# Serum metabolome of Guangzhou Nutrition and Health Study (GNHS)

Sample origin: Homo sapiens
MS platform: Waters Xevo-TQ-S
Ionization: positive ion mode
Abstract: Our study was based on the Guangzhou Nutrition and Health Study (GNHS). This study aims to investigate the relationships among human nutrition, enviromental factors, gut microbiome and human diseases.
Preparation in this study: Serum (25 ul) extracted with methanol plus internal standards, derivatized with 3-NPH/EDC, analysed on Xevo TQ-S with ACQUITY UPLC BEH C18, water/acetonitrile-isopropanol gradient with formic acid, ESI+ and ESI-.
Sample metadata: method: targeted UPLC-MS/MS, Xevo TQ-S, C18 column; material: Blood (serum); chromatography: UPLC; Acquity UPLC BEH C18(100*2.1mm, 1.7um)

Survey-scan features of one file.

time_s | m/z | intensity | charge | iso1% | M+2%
83 | 300.200 | 2.0e4 | - | - | -
95 | 300.200 | 2.6e6 | - | - | -
95 | 297.200 | 4.0e7 | - | - | -
97 | 121.900 | 8.6e6 | - | - | -
